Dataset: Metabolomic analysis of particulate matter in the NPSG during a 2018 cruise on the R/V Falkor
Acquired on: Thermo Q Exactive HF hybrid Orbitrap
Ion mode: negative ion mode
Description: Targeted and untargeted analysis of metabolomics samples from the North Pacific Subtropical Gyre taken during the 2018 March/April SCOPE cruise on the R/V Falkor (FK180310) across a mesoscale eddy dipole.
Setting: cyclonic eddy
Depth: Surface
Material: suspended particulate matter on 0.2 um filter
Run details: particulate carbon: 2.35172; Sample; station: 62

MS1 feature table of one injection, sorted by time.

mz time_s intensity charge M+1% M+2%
349.187 69 9.7e4 - - -
227.357 70 1.9e5 - - -
311.169 70 1.3e5 - - -
213.073 70 1.2e5 - - -
213.089 70 8.4e4 - - -
124.998 70 1.3e5 - - -
186.078 71 1.7e5 - - -
149.046 71 1.3e5 - - -
99.019 71 1.3e5 - - -
278.133 71 1.2e5 - - -
277.166 71 9.4e4 - - -
171.067 72 2.4e5 - - -
61.009 72 2.1e5 - - -
60.869 73 5.7e5 - - -
303.903 73 9.9e4 - - -
359.172 73 8.7e4 - - -
114.935 74 5.3e5 - - -
363.166 74 1.2e5 - - -
665.778 75 1.9e5 - - -
319.140 75 9.5e4 - - -
336.889 76 1.8e5 - - -
227.092 76 1.3e5 - - -
123.044 76 1.1e5 - - -
214.079 76 1.0e5 - - -
449.240 76 1.0e5 - - -
103.039 77 1.3e5 - - -
119.034 77 1.3e5 - - -
121.065 77 1.1e5 - - -
153.091 77 1.0e5 - - -
685.776 77 9.6e4 - - -
87.008 78 4.1e5 - - -
61.002 78 3.9e5 - - -
315.145 78 1.5e5 - - -
117.055 78 1.2e5 - - -
157.015 78 1.2e5 - - -
301.166 78 1.1e5 - - -
114.935 79 5.2e5 - - -
287.114 79 1.5e5 - - -
166.050 79 9.7e4 - - -
145.983 80 4.3e5 - - -
61.017 80 2.5e5 - - -
189.942 80 1.1e5 - - -
117.018 80 9.2e4 - - -
61.027 81 3.0e5 - - -
718.763 81 1.3e5 - - -
217.071 81 1.2e5 - - -
191.092 81 1.2e5 - - -
124.998 82 1.6e5 - - -
225.113 82 1.3e5 - - -
145.983 82 4.2e5 - - -
227.352 82 1.8e5 - - -
250.920 82 1.4e5 - - -
331.140 82 1.2e5 - - -
101.034 83 1.5e5 - - -
329.161 83 1.3e5 - - -
665.780 84 1.5e5 - - -
336.328 85 1.4e5 - - -
117.928 85 1.2e5 - - -
205.159 85 1.1e5 - - -
213.073 85 1.1e5 - - -
81.045 86 4.8e5 - - -
130.040 86 4.8e5 - - -
82.029 86 4.8e5 - - -
110.035 86 4.6e5 - - -
123.055 86 4.6e5 - - -
134.035 86 4.4e5 - - -
122.035 86 4.2e5 - - -
111.055 86 4.0e5 - - -
65.997 86 4.0e5 - - -
150.066 86 3.9e5 - - -
163.062 86 3.7e5 - - -
136.051 86 3.4e5 - - -
133.051 86 3.4e5 - - -
107.024 86 3.3e5 - - -
95.024 86 3.2e5 - - -
171.067 86 2.8e5 - - -
99.019 86 2.7e5 - - -
108.019 86 2.3e5 - - -
74.024 86 2.3e5 - - -
162.066 86 2.0e5 - - -
111.019 86 1.8e5 - - -
137.035 86 1.6e5 - - -
93.008 86 1.4e5 - - -
125.035 86 1.3e5 - - -
146.024 86 8.5e4 - - -
199.133 87 1.2e5 - - -
229.935 87 9.5e4 - - -
359.172 88 8.6e4 - - -
235.082 88 8.3e4 - - -
111.044 89 1.3e5 - - -
156.942 89 1.0e5 - - -
227.348 90 2.1e5 - - -
189.113 90 1.1e5 - - -
122.060 90 6.7e4 - - -
345.156 91 1.2e5 - - -
311.169 91 1.1e5 - - -
373.187 92 1.3e5 - - -
114.935 93 5.2e5 - - -
293.176 93 2.7e5 - - -
243.087 93 1.2e5 - - -
359.268 94 1.8e5 - - -
123.044 94 9.6e4 - - -
144.964 95 2.6e5 - - -
287.114 95 1.7e5 - - -
263.114 95 1.4e5 - - -
255.124 95 9.2e4 - - -
199.133 97 1.6e5 - - -
128.034 97 1.3e5 - - -
136.051 97 2.9e5 - - -
110.035 97 2.0e5 - - -
200.173 97 1.8e5 - - -
225.113 97 1.1e5 - - -
374.256 98 2.5e5 - - -
235.082 98 1.6e5 - - -
357.255 98 1.3e5 - - -
60.870 99 5.4e5 - - -
172.138 99 3.3e5 - - -
358.262 99 3.1e5 - - -
61.027 99 3.0e5 - - -
209.094 99 1.8e5 - - -
117.928 99 1.3e5 - - -
154.946 99 1.1e5 - - -
173.118 100 1.3e5 - - -
824.726 100 1.2e5 - - -
198.078 100 1.2e5 - - -
359.172 100 1.1e5 - - -
201.113 101 2.3e5 - - -
229.144 101 1.6e5 - - -
301.129 101 1.1e5 - - -
147.066 102 2.1e5 - - -
111.019 102 1.4e5 - - -
389.183 102 1.1e5 - - -
60.979 103 1.7e5 - - -
191.092 103 1.2e5 - - -
166.050 103 1.2e5 - - -
153.091 103 9.7e4 - - -
349.187 103 8.2e4 - - -
74.993 104 5.4e5 - - -
150.066 104 3.0e5 - - -
186.078 104 2.1e5 - - -
227.344 104 2.1e5 - - -
122.035 104 2.0e5 - - -
329.161 104 1.2e5 - - -
311.169 104 1.1e5 - - -
146.071 104 1.1e5 - - -
123.044 104 9.1e4 - - -
114.935 105 5.3e5 - - -
61.009 105 2.1e5 - - -
285.135 105 1.3e5 - - -
375.263 106 1.6e5 - - -
261.098 106 7.8e4 - - -
227.129 107 2.2e5 - - -
183.102 107 1.5e5 - - -
301.166 107 1.2e5 - - -
60.870 108 5.6e5 - - -
125.899 108 1.0e5 - - -
127.075 108 9.6e4 - - -
319.176 108 8.6e4 - - -
125.096 108 7.6e4 - - -
361.284 109 1.9e5 - - -
185.118 109 1.7e5 - - -
377.278 109 1.6e5 - - -
117.055 109 1.0e5 - - -
356.885 109 1.0e5 - - -
187.133 109 7.8e4 - - -
242.176 110 2.4e5 - - -
201.149 110 1.1e5 - - -
215.165 111 1.4e5 - - -
117.091 111 1.3e5 - - -
376.272 111 1.0e5 - - -
146.024 111 7.0e4 - - -
129.091 111 3.7e5 - - -
61.027 111 2.7e5 - - -
101.034 111 1.5e5 - - -
301.129 111 1.5e5 - - -
128.034 111 1.2e5 - - -
60.016 111 1.2e5 - - -
60.975 112 1.8e5 - - -
76.990 112 1.4e5 - - -
165.019 112 1.4e5 - - -
365.182 112 8.8e4 - - -
150.066 113 2.9e5 - - -
331.177 113 1.5e5 - - -
151.039 113 9.9e4 - - -
139.075 113 8.7e4 - - -
124.051 114 2.0e5 - - -
145.086 114 1.9e5 - - -
114.018 114 1.8e5 - - -
61.037 114 1.2e5 - - -
166.050 114 1.0e5 - - -
92.024 115 3.9e5 - - -
131.035 115 3.3e5 - - -
118.040 115 3.3e5 - - -
171.067 115 3.3e5 - - -
61.017 115 1.9e5 - - -
255.124 115 1.1e5 - - -
60.978 115 1.0e5 - - -
156.942 115 1.0e5 - - -
120.056 116 4.4e5 - - -
207.012 116 2.2e5 - - -
257.140 116 1.6e5 - - -
245.139 116 1.5e5 - - -
393.273 116 1.3e5 - - -
82.040 117 5.2e5 - - -
176.843 117 2.3e5 - - -
158.911 117 2.1e5 - - -
275.150 117 1.8e5 - - -
160.911 117 1.6e5 - - -
171.102 118 3.5e5 - - -
178.842 118 2.4e5 - - -
180.839 118 1.8e5 - - -
231.124 118 1.4e5 - - -
277.166 118 1.1e5 - - -
137.940 118 9.9e4 - - -
200.173 118 9.0e4 - - -
154.086 118 8.7e4 - - -
293.124 118 8.0e4 - - -
199.097 119 1.8e5 - - -
84.008 119 1.7e5 - - -
111.044 119 1.4e5 - - -
125.060 119 1.4e5 - - -
124.001 119 1.3e5 - - -
121.065 119 1.2e5 - - -
290.133 119 1.0e5 - - -
213.113 119 8.0e4 - - -
283.155 119 8.0e4 - - -
187.097 120 3.0e5 - - -
329.161 120 1.4e5 - - -
183.102 120 1.4e5 - - -
123.044 120 1.2e5 - - -
285.135 120 1.2e5 - - -
229.156 120 1.1e5 - - -
87.008 121 4.7e5 - - -
185.081 121 4.7e5 - - -
227.092 121 1.7e5 - - -
373.187 121 1.4e5 - - -
169.086 121 1.3e5 - - -
363.166 121 1.2e5 - - -
82.029 122 5.3e5 - - -
217.108 122 3.6e5 - - -
61.036 122 1.9e5 - - -
61.009 122 1.6e5 - - -
331.140 122 1.5e5 - - -
291.145 123 3.5e5 - - -
68.013 123 3.4e5 - - -
148.051 123 3.4e5 - - -
219.124 123 3.3e5 - - -
134.035 123 3.3e5 - - -
180.033 123 3.1e5 - - -
335.172 123 2.7e5 - - -
173.118 123 2.0e5 - - -
183.066 123 1.2e5 - - -
245.103 124 4.4e5 - - -
201.076 124 4.4e5 - - -
143.070 124 3.0e5 - - -
275.114 124 2.9e5 - - -
157.086 124 2.5e5 - - -
261.135 124 1.7e5 - - -
303.145 124 1.6e5 - - -
303.903 124 1.0e5 - - -
127.039 124 3.3e5 - - -
233.103 124 3.1e5 - - -
235.119 124 3.1e5 - - -
101.023 124 1.9e5 - - -
61.004 124 1.8e5 - - -
124.998 124 1.2e5 - - -
127.075 124 1.2e5 - - -
293.161 124 1.1e5 - - -
305.124 125 1.7e5 - - -
205.108 125 1.6e5 - - -
261.098 125 1.3e5 - - -
156.942 125 1.2e5 - - -
255.087 125 8.9e4 - - -
185.045 125 6.6e4 - - -
97.065 126 3.3e5 - - -
75.993 126 1.7e5 - - -
150.055 126 1.0e5 - - -
117.091 126 1.0e5 - - -
151.039 126 9.9e4 - - -
103.039 127 1.6e5 - - -
263.114 127 1.6e5 - - -
83.049 127 1.6e5 - - -
169.050 127 1.4e5 - - -
136.051 128 3.8e5 - - -
143.070 128 3.1e5 - - -
217.071 128 1.6e5 - - -
96.056 128 1.3e5 - - -
299.150 128 1.3e5 - - -
213.089 128 1.2e5 - - -
227.340 129 2.1e5 - - -
131.035 130 5.0e5 - - -
121.051 130 4.8e5 - - -
118.040 130 4.7e5 - - -
171.067 130 4.2e5 - - -
157.051 130 3.5e5 - - -
123.055 130 3.3e5 - - -
144.056 130 2.7e5 - - -
162.066 130 2.4e5 - - -
187.061 130 2.4e5 - - -
122.035 130 2.0e5 - - -
198.078 130 1.9e5 - - -
95.024 130 1.8e5 - - -
119.060 130 1.5e5 - - -
149.046 130 1.5e5 - - -
172.062 130 1.5e5 - - -
161.046 130 1.2e5 - - -
93.008 130 1.2e5 - - -
120.056 131 4.9e5 - - -
105.045 131 4.1e5 - - -
92.024 131 3.4e5 - - -
155.070 131 2.5e5 - - -
133.051 131 2.4e5 - - -
146.071 131 2.0e5 - - -
60.975 131 1.5e5 - - -
97.040 131 1.3e5 - - -
111.019 131 1.1e5 - - -
345.156 132 9.9e4 - - -
114.935 133 4.6e5 - - -
89.023 133 1.4e5 - - -
247.082 133 1.1e5 - - -
61.027 134 3.0e5 - - -
418.866 134 1.8e5 - - -
247.119 134 1.7e5 - - -
157.015 134 1.3e5 - - -
76.990 135 2.0e5 - - -
176.843 135 1.7e5 - - -
243.087 135 1.2e5 - - -
203.056 135 9.2e4 - - -
129.055 136 5.6e5 - - -
101.060 136 3.3e5 - - -
336.889 136 1.5e5 - - -
158.911 136 1.4e5 - - -
409.867 136 1.3e5 - - -
356.885 136 1.3e5 - - -
166.050 136 1.2e5 - - -
93.000 136 1.1e5 - - -
154.946 136 9.9e4 - - -
209.045 137 2.1e5 - - -
60.016 137 1.6e5 - - -
60.974 137 1.6e5 - - -
61.005 137 1.5e5 - - -
178.843 137 1.3e5 - - -
138.019 137 1.3e5 - - -
60.957 138 2.2e5 - - -
117.055 138 1.3e5 - - -
101.034 138 1.2e5 - - -
140.965 139 4.1e5 - - -
65.997 139 3.2e5 - - -
191.092 139 1.5e5 - - -
124.998 139 8.9e4 - - -
146.024 139 1.1e5 - - -
124.001 139 9.7e4 - - -
157.051 140 3.3e5 - - -
144.056 140 2.5e5 - - -
135.055 140 1.0e5 - - -
255.124 141 1.0e5 - - -
312.902 142 1.6e5 - - -
92.020 142 1.4e5 - - -
213.073 142 9.5e4 - - -
60.957 143 3.0e5 - - -
61.009 143 2.1e5 - - -
206.949 143 8.4e4 - - -
93.018 144 1.2e5 - - -
114.935 145 4.7e5 - - -
99.019 145 2.0e5 - - -
612.797 146 1.2e5 - - -
60.869 148 4.0e5 - - -
299.150 148 1.4e5 - - -
560.876 149 1.7e5 - - -
245.139 149 1.3e5 - - -
156.942 149 1.2e5 - - -
305.124 150 1.5e5 - - -
287.114 150 1.1e5 - - -
311.169 150 1.1e5 - - -
409.867 151 1.4e5 - - -
331.177 151 1.2e5 - - -
347.886 151 1.1e5 - - -
215.165 151 1.1e5 - - -
121.028 152 3.7e5 - - -
61.010 152 1.9e5 - - -
260.122 152 1.0e5 - - -
124.001 152 6.5e4 - - -
60.870 152 4.9e5 - - -
61.017 152 3.4e5 - - -
157.086 152 1.2e5 - - -
117.091 152 1.1e5 - - -
157.015 152 1.0e5 - - -
61.027 153 2.6e5 - - -
124.998 153 1.2e5 - - -
139.075 153 1.0e5 - - -
138.066 154 2.5e5 - - -
189.113 154 1.4e5 - - -
560.876 155 1.2e5 - - -
506.832 156 1.5e5 - - -
108.019 156 1.3e5 - - -
200.173 156 1.2e5 - - -
199.134 156 1.0e5 - - -
202.073 156 9.7e4 - - -
165.018 157 1.3e5 - - -
389.182 157 1.1e5 - - -
